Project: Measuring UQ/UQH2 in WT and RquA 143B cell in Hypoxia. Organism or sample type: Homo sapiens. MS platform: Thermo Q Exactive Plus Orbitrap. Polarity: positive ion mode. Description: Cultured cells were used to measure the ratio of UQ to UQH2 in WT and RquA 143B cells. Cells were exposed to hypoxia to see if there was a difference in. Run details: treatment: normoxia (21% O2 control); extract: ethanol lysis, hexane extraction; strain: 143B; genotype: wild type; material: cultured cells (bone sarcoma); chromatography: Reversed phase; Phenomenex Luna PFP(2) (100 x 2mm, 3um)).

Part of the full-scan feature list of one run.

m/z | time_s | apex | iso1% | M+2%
693.537 | 257 | 4.2e4 | - | -
820.553 | 257 | 1.9e5 | 48 | -
604.605 | 257 | 6.9e4 | 42 | -
699.506 | 257 | 6.0e4 | - | -
936.637 | 257 | 5.8e4 | - | -
953.660 | 257 | 5.7e4 | - | -
673.478 | 257 | 5.7e4 | - | -
694.573 | 257 | 4.3e4 | - | -
988.654 | 257 | 7.6e4 | 74 | -
631.510 | 257 | 1.2e5 | - | -
662.007 | 257 | 1.1e5 | 27 | -
670.463 | 258 | 1.3e5 | - | -
671.467 | 258 | 9.4e4 | 32 | -
653.445 | 258 | 5.5e4 | 40 | -
990.665 | 258 | 2.2e5 | 64 | 29
682.460 | 258 | 2.1e5 | - | -
681.508 | 258 | 1.0e5 | - | -
683.446 | 258 | 7.7e4 | - | -
703.400 | 258 | 7.5e4 | 32 | -
757.638 | 258 | 6.2e4 | - | -
762.609 | 258 | 4.5e4 | - | -
770.518 | 258 | 2.0e5 | - | -
794.583 | 258 | 1.7e5 | - | -
795.612 | 258 | 7.0e4 | - | -
698.456 | 258 | 4.8e4 | - | -
631.627 | 258 | 1.9e5 | - | -
761.593 | 258 | 1.5e5 | - | -
710.489 | 258 | 9.1e4 | - | -
756.637 | 258 | 1.5e5 | - | -
629.547 | 259 | 2.0e5 | - | -
764.641 | 259 | 1.0e5 | - | -
641.395 | 259 | 8.3e4 | 42 | -
757.658 | 259 | 7.9e4 | - | -
614.482 | 259 | 5.2e4 | - | -
787.579 | 259 | 2.7e5 | 52 | -
756.537 | 259 | 2.1e5 | - | -
946.726 | 259 | 1.7e5 | 61 | -
761.606 | 259 | 1.6e5 | - | -
687.422 | 259 | 1.3e5 | - | -
653.325 | 259 | 7.6e4 | - | -
